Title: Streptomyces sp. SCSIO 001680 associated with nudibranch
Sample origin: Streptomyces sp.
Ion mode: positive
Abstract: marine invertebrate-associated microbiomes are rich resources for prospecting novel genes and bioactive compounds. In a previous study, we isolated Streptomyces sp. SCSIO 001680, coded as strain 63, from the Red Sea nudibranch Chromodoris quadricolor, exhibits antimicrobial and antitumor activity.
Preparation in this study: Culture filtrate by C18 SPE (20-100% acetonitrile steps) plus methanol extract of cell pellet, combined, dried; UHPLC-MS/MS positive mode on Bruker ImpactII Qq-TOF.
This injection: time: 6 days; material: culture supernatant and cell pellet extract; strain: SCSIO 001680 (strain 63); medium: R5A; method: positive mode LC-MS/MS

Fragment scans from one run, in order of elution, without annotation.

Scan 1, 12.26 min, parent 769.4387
99.126 <150> 123.150 <194> 125.165 <125> 133.166 <68> 135.145 <82> 137.123 <446> 139.138 <155> 147.177 <68> 149.155 <171> 151.133 <100> 153.112 <195> 155.127 <65> 179.155 <205> 183.112 <74> 191.152 <83> 193.167 <68> 225.113 <68> 245.186 <93> 263.193 <999> 264.196 <175> 319.211 <97> 331.209 <298> 333.224 <99> 351.233 <65> 363.231 <126> 375.194 <155> 407.217 <362> 457.250 <112> 593.349 <100> 625.374 <92> 643.384 <116> 669.363 <84> 675.409 <92> 707.436 <143> 737.409 <106> 769.435 <324>

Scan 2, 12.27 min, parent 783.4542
99.126 <132> 109.141 <239> 113.134 <76> 123.150 <227> 125.165 <124> 133.166 <77> 135.145 <101> 137.123 <568> 139.138 <213> 149.155 <175> 151.133 <152> 153.112 <143> 161.150 <72> 179.155 <244> 183.113 <86> 191.152 <77> 193.167 <110> 245.186 <105> 247.165 <101> 263.193 <999> 319.212 <108> 331.209 <375> 333.224 <102> 351.233 <75> 363.231 <186> 375.195 <111> 395.256 <72> 407.217 <252> 593.349 <136> 625.373 <174> 657.399 <144> 669.362 <88> 689.425 <127> 721.451 <254> 751.424 <71> 783.450 <274>

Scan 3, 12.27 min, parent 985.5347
905.521 <69> 923.531 <999> 941.541 <137> 967.520 <78> 985.531 <879>

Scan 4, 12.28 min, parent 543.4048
130.116 <999> 144.126 <260> 161.147 <371> 196.155 <51> 313.234 <224> 327.247 <117> 341.261 <546> 359.269 <222> 543.402 <411>

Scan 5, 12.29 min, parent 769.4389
99.126 <134> 123.150 <185> 125.165 <124> 133.167 <72> 135.145 <80> 137.123 <435> 139.138 <153> 147.177 <66> 149.155 <155> 151.133 <99> 153.112 <180> 179.156 <196> 183.113 <69> 191.152 <82> 193.167 <70> 245.186 <90> 263.193 <999> 264.197 <171> 319.211 <99> 331.209 <292> 333.224 <90> 363.232 <124> 375.194 <160> 407.217 <379> 408.220 <88> 425.227 <67> 457.251 <120> 593.349 <110> 625.374 <99> 643.385 <132> 669.363 <93> 675.411 <105> 705.384 <68> 707.436 <156> 737.409 <113> 769.436 <360>

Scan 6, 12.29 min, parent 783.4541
99.126 <130> 109.141 <241> 113.134 <70> 123.150 <214> 125.165 <126> 133.166 <82> 135.145 <101> 137.123 <612> 139.138 <211> 147.177 <70> 149.155 <182> 151.134 <146> 153.112 <144> 175.163 <68> 179.156 <260> 183.113 <78> 191.152 <79> 193.167 <91> 245.187 <103> 247.166 <91> 263.193 <999> 319.211 <108> 331.209 <373> 333.224 <93> 351.233 <70> 363.231 <188> 375.194 <104> 395.256 <80> 407.217 <248> 593.349 <149> 625.374 <177> 657.400 <147> 669.364 <83> 689.426 <133> 721.451 <242> 783.450 <252>

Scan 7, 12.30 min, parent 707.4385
99.126 <194> 121.135 <91> 123.150 <444> 125.165 <166> 135.145 <163> 137.123 <441> 139.138 <160> 149.155 <381> 153.149 <133> 161.151 <139> 163.166 <81> 167.159 <83> 173.147 <63> 175.161 <117> 179.156 <480> 181.134 <115> 191.152 <94> 203.185 <62> 207.143 <50> 219.177 <97> 245.186 <115> 263.193 <999> 301.203 <67> 319.212 <87> 331.209 <621> 363.232 <215> 395.256 <112> 401.245 <80> 593.349 <198> 625.373 <196> 643.383 <278> 675.408 <214> 707.433 <341>

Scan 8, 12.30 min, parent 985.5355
905.522 <64> 923.530 <999> 941.542 <152> 967.521 <66> 985.531 <889>

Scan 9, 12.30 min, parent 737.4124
123.150 <128> 137.123 <252> 139.138 <180> 149.154 <167> 153.149 <40> 159.173 <53> 179.156 <187> 183.113 <80> 191.152 <59> 219.139 <57> 263.193 <999> 331.210 <276> 375.194 <154> 407.217 <280> 669.363 <58>

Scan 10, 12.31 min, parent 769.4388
99.126 <141> 123.150 <185> 125.165 <125> 133.166 <69> 135.145 <81> 137.123 <433> 139.138 <150> 149.155 <159> 151.133 <95> 153.112 <176> 179.155 <196> 183.113 <68> 191.152 <77> 193.167 <67> 245.186 <90> 263.193 <999> 264.196 <170> 319.210 <99> 331.209 <298> 333.224 <93> 351.232 <64> 363.231 <126> 375.194 <158> 407.216 <389> 408.220 <92> 425.226 <69> 457.249 <125> 593.348 <121> 625.373 <106> 643.383 <145> 669.362 <97> 675.409 <114> 705.382 <71> 707.435 <163> 737.409 <124> 769.435 <382>

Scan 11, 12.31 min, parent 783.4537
99.126 <137> 109.141 <239> 113.134 <88> 123.150 <249> 125.165 <135> 133.166 <85> 135.145 <98> 137.123 <605> 139.138 <204> 147.176 <79> 149.155 <182> 151.133 <155> 153.112 <159> 155.127 <83> 161.151 <75> 179.155 <261> 183.112 <76> 191.152 <90> 193.167 <111> 245.187 <100> 247.165 <107> 263.193 <999> 319.210 <113> 331.209 <379> 333.224 <101> 363.231 <202> 375.194 <111> 395.255 <77> 407.217 <275> 593.348 <151> 625.373 <179> 657.399 <148> 669.362 <92> 689.424 <124> 721.450 <249> 783.449 <251>

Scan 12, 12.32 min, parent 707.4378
95.134 <99> 99.126 <201> 109.141 <312> 119.157 <61> 123.150 <447> 125.164 <148> 133.167 <158> 137.123 <448> 139.138 <201> 145.161 <81> 149.155 <342> 153.148 <145> 155.127 <105> 161.151 <106> 163.166 <107> 167.159 <61> 175.163 <98> 179.156 <390> 181.134 <94> 193.167 <104> 201.169 <64> 219.175 <82> 245.186 <121> 263.193 <999> 319.211 <95> 331.209 <532> 333.223 <113> 363.232 <188> 395.254 <78> 413.266 <76> 593.349 <204> 625.373 <219> 643.383 <258> 657.398 <109> 675.409 <229> 707.435 <333>

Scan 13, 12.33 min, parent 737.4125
95.134 <86> 123.150 <177> 135.145 <109> 137.124 <394> 139.138 <214> 149.155 <283> 151.171 <52> 153.148 <65> 159.171 <77> 179.156 <294> 183.113 <102> 191.153 <144> 203.186 <63> 263.193 <999> 331.210 <244> 375.193 <171> 407.217 <219>

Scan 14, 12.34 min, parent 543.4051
130.116 <999> 147.136 <268> 161.147 <60> 181.207 <42> 188.117 <40> 212.241 <37> 313.233 <164> 327.247 <260> 341.260 <235> 345.256 <116> 359.270 <91> 543.402 <248>

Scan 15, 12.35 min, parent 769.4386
99.126 <146> 123.150 <193> 125.165 <126> 133.166 <73> 135.145 <83> 137.123 <459> 139.138 <156> 147.176 <69> 149.155 <166> 151.133 <98> 153.112 <206> 155.127 <74> 179.155 <211> 183.113 <76> 191.152 <87> 193.167 <75> 219.176 <67> 225.112 <67> 245.186 <98> 263.193 <999> 264.196 <166> 319.210 <96> 331.209 <292> 333.224 <97> 363.231 <111> 375.194 <147> 407.217 <345> 457.250 <109> 593.348 <95> 625.374 <85> 643.384 <114> 669.362 <76> 675.409 <92> 707.435 <128> 737.409 <99> 769.435 <309>

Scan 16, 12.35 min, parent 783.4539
99.126 <146> 109.141 <238> 123.149 <244> 125.165 <139> 133.166 <70> 135.144 <94> 137.123 <674> 139.138 <203> 149.155 <215> 151.133 <153> 153.112 <175> 161.150 <74> 177.141 <80> 179.155 <302> 183.112 <82> 191.151 <98> 193.167 <121> 219.176 <66> 245.185 <97> 247.165 <102> 263.193 <999> 319.210 <91> 331.209 <338> 333.223 <101> 363.231 <168> 375.193 <98> 395.255 <71> 407.218 <234> 593.348 <134> 625.373 <135> 657.401 <150> 669.361 <78> 689.425 <101> 721.450 <215> 751.422 <71> 783.449 <238>

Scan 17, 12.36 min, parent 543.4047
130.116 <999> 147.136 <239> 163.202 <38> 181.206 <54> 188.116 <45> 198.228 <40> 310.222 <64> 313.233 <76> 327.247 <281> 341.260 <207> 345.255 <160> 359.269 <95> 543.403 <194>

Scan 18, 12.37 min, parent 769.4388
99.126 <167> 109.141 <254> 113.134 <70> 123.150 <200> 125.165 <144> 133.166 <80> 135.145 <97> 137.123 <507> 139.138 <176> 147.176 <78> 149.155 <183> 151.134 <105> 153.112 <273> 155.127 <76> 161.150 <70> 177.141 <75> 179.155 <259> 183.113 <76> 191.152 <82> 193.167 <74> 225.113 <74> 245.186 <106> 263.193 <999> 319.211 <101> 331.209 <257> 333.224 <107> 363.232 <98> 375.194 <136> 407.217 <262> 425.227 <72> 457.250 <105> 643.384 <97> 675.408 <74> 707.434 <122> 737.407 <84> 769.433 <295>

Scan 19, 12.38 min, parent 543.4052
130.116 <999> 147.136 <244> 156.137 <31> 163.203 <47> 181.207 <68> 198.228 <56> 212.147 <43> 310.222 <80> 313.234 <66> 327.247 <358> 341.261 <143> 345.255 <152> 359.269 <72> 543.403 <209>

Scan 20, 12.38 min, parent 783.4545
95.133 <75> 99.126 <152> 109.141 <294> 123.150 <286> 125.165 <125> 135.145 <137> 137.123 <677> 139.138 <261> 141.153 <58> 145.161 <85> 149.155 <267> 151.133 <160> 153.112 <172> 161.151 <107> 165.145 <66> 167.159 <81> 179.155 <270> 183.112 <102> 191.151 <71> 193.167 <129> 195.182 <61> 219.175 <95> 225.112 <85> 245.186 <130> 263.193 <999> 331.210 <349> 333.225 <108> 363.231 <167> 407.217 <212> 593.348 <116> 625.376 <155> 657.395 <119> 689.427 <118> 721.450 <206> 751.420 <61> 783.450 <234>

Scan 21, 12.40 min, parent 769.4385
99.125 <150> 109.141 <411> 123.150 <185> 125.165 <135> 133.166 <75> 135.145 <75> 137.123 <399> 139.138 <172> 147.176 <68> 149.154 <188> 151.133 <91> 153.112 <486> 155.127 <69> 179.155 <279> 191.151 <72> 193.167 <83> 205.163 <86> 219.175 <72> 223.170 <127> 245.186 <91> 263.192 <999> 319.210 <82> 331.209 <248> 333.224 <90> 363.231 <87> 375.194 <115> 393.202 <82> 407.216 <206> 425.226 <103> 457.250 <142> 643.382 <95> 687.372 <79> 707.433 <89> 719.398 <78> 737.409 <110> 769.433 <336>

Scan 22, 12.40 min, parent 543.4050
130.116 <999> 147.136 <230> 163.202 <57> 181.207 <86> 198.228 <78> 310.222 <96> 327.246 <531> 341.261 <60> 345.254 <243> 543.401 <193>

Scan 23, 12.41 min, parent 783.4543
99.125 <158> 109.141 <253> 123.150 <234> 125.165 <172> 135.145 <130> 137.123 <685> 139.137 <273> 143.096 <49> 149.155 <237> 153.112 <224> 159.172 <98> 163.165 <52> 167.159 <100> 179.156 <287> 183.112 <119> 193.167 <282> 201.169 <81> 219.173 <76> 245.186 <112> 263.193 <999> 331.209 <235> 345.223 <238> 421.232 <178> 657.399 <113> 689.423 <79> 721.448 <210> 783.447 <261>

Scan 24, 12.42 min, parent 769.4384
99.126 <182> 109.141 <584> 113.134 <88> 123.150 <188> 125.165 <157> 127.143 <79> 133.166 <87> 135.145 <90> 137.123 <396> 139.138 <172> 147.176 <85> 149.155 <191> 151.133 <104> 153.112 <673> 155.126 <85> 179.155 <343> 191.152 <73> 193.166 <95> 205.163 <111> 223.170 <197> 245.185 <94> 263.192 <999> 319.210 <91> 331.208 <182> 333.224 <93> 363.231 <73> 371.235 <91> 375.194 <100> 393.202 <113> 407.217 <96> 425.225 <115> 457.250 <149> 687.372 <82> 719.396 <74> 737.404 <101> 769.432 <329>

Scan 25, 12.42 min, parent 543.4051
130.116 <999> 147.136 <231> 163.202 <58> 181.206 <98> 198.228 <75> 212.146 <44> 310.222 <104> 327.246 <532> 345.254 <232> 359.268 <31> 543.402 <200>

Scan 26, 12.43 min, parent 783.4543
99.126 <107> 113.133 <91> 123.149 <172> 125.165 <105> 137.123 <566> 139.138 <249> 147.176 <81> 149.155 <241> 153.112 <118> 161.151 <69> 165.141 <50> 175.161 <56> 179.155 <240> 183.112 <111> 193.167 <262> 225.111 <56> 245.186 <125> 263.192 <999> 331.209 <209> 345.222 <324> 363.228 <77> 377.246 <135> 421.230 <231> 453.257 <61> 625.372 <111> 657.398 <78> 721.449 <122> 783.445 <160>

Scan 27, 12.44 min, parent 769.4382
99.126 <172> 109.141 <721> 123.150 <195> 125.165 <169> 127.143 <85> 135.145 <77> 137.123 <371> 139.138 <152> 147.176 <85> 149.155 <197> 151.169 <84> 153.112 <751> 155.126 <86> 179.155 <367> 193.167 <102> 205.164 <135> 223.170 <224> 245.185 <100> 263.193 <999> 319.210 <113> 331.208 <174> 333.225 <103> 349.217 <82> 371.236 <103> 375.195 <84> 393.202 <148> 407.217 <73> 425.226 <146> 457.250 <174> 485.295 <89> 643.382 <80> 687.373 <95> 719.397 <86> 737.407 <110> 751.421 <76> 769.433 <329>

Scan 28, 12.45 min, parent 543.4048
130.116 <999> 133.166 <40> 143.146 <35> 147.136 <265> 157.144 <182> 163.202 <57> 172.126 <81> 173.134 <86> 174.141 <44> 182.144 <85> 194.141 <49> 196.155 <322> 198.228 <61> 210.167 <176> 212.146 <454> 226.159 <65> 310.222 <104> 327.246 <438> 345.255 <214> 355.275 <60> 524.318 <84>

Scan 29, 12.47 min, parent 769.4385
99.126 <200> 109.141 <747> 113.134 <100> 123.150 <180> 125.165 <157> 127.143 <90> 133.166 <95> 135.144 <97> 137.123 <381> 139.138 <173> 147.176 <91> 149.155 <202> 151.133 <92> 153.112 <784> 155.126 <82> 179.155 <378> 193.166 <101> 205.163 <128> 223.169 <240> 245.185 <107> 263.192 <999> 319.210 <109> 331.207 <160> 333.224 <103> 349.216 <77> 371.235 <105> 375.192 <91> 393.202 <155> 425.225 <141> 457.249 <152> 485.294 <77> 687.370 <99> 719.397 <84> 737.407 <110> 751.422 <77> 769.432 <329>

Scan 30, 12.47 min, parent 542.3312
119.157 <41> 130.116 <724> 133.166 <69> 156.136 <238> 168.133 <54> 173.134 <124> 174.140 <42> 182.144 <124> 196.156 <465> 198.229 <43> 210.168 <237> 212.146 <603> 226.157 <75> 310.223 <69> 327.246 <343> 345.255 <125> 374.223 <36> 524.318 <104> 542.327 <999>

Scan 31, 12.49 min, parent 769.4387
95.133 <75> 99.125 <213> 109.141 <624> 113.134 <113> 123.150 <216> 125.164 <161> 133.166 <90> 135.144 <79> 137.123 <387> 139.137 <147> 145.161 <71> 149.155 <198> 151.133 <113> 153.111 <673> 155.128 <78> 179.155 <334> 193.166 <84> 203.184 <81> 205.163 <115> 223.169 <221> 245.185 <95> 263.192 <999> 319.210 <97> 331.208 <144> 333.223 <93> 371.235 <102> 375.191 <80> 393.201 <126> 425.226 <115> 457.250 <148> 643.382 <82> 687.371 <99> 719.395 <89> 737.406 <111> 751.421 <84> 769.431 <354>

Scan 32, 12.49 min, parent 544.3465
130.116 <999> 133.166 <62> 147.136 <280> 156.137 <244> 160.130 <99> 168.133 <59> 172.126 <89> 173.133 <126> 174.140 <47> 182.144 <134> 196.155 <480> 198.227 <71> 208.152 <63> 210.167 <269> 212.146 <634> 226.158 <89> 310.221 <120> 327.246 <460> 345.254 <255> 524.320 <49> 526.332 <209> 542.327 <466> 544.343 <970>

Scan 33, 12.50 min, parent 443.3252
139.137 <537> 149.118 <154> 167.122 <999> 317.231 <32> 425.313 <128> 443.322 <859>

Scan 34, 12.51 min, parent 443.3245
139.138 <515> 149.118 <137> 149.191 <33> 167.122 <999> 181.134 <32> 317.229 <40> 425.314 <103> 443.322 <799>

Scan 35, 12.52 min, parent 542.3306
119.157 <39> 130.116 <560> 133.166 <39> 147.136 <142> 156.137 <205> 168.133 <51> 172.126 <68> 173.133 <89> 174.140 <43> 182.144 <79> 194.141 <39> 196.156 <332> 198.228 <43> 208.152 <42> 210.168 <196> 212.146 <445> 226.159 <72> 310.222 <61> 327.247 <337> 345.255 <145> 374.226 <20> 524.319 <92> 526.333 <75> 542.328 <999>

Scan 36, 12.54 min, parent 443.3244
83.104 <45> 121.135 <53> 133.166 <38> 135.181 <44> 139.138 <525> 149.119 <143> 149.190 <35> 167.122 <999> 181.134 <40> 317.232 <41> 425.314 <119> 443.322 <810>

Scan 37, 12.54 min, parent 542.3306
119.157 <31> 130.116 <108> 133.166 <30> 143.146 <13> 147.136 <29> 156.137 <195> 159.173 <20> 168.133 <44> 170.148 <25> 173.133 <94> 174.141 <48> 181.137 <18> 182.144 <82> 186.138 <27> 194.140 <47> 196.155 <289> 199.145 <14> 208.152 <43> 210.167 <178> 212.146 <419> 222.165 <18> 224.179 <29> 226.159 <71> 234.162 <14> 240.171 <13> 248.176 <14> 327.246 <59> 334.198 <14> 345.255 <42> 374.226 <19> 392.234 <22> 506.308 <20> 524.319 <71> 526.334 <63> 542.328 <999>

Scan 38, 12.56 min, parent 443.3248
83.104 <39> 133.166 <42> 135.180 <52> 139.138 <494> 140.141 <44> 149.118 <125> 149.191 <38> 167.122 <999> 181.134 <41> 223.169 <31> 317.231 <44> 425.313 <109> 443.322 <767>

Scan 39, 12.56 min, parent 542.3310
119.157 <40> 130.116 <60> 133.167 <39> 143.146 <20> 145.161 <29> 147.138 <22> 156.137 <256> 160.131 <21> 168.133 <60> 170.148 <40> 172.126 <95> 174.141 <55> 181.136 <24> 182.144 <88> 186.138 <30> 194.141 <55> 196.156 <327> 199.144 <19> 208.152 <54> 210.167 <197> 212.146 <462> 226.159 <97> 236.176 <20> 327.247 <33> 334.197 <18> 346.233 <25> 360.248 <17> 374.225 <23> 392.234 <19> 524.319 <65> 526.333 <94> 542.328 <999>

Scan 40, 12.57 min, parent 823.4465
263.193 <30> 743.431 <639> 761.441 <999> 779.454 <129> 805.430 <534> 823.438 <462>
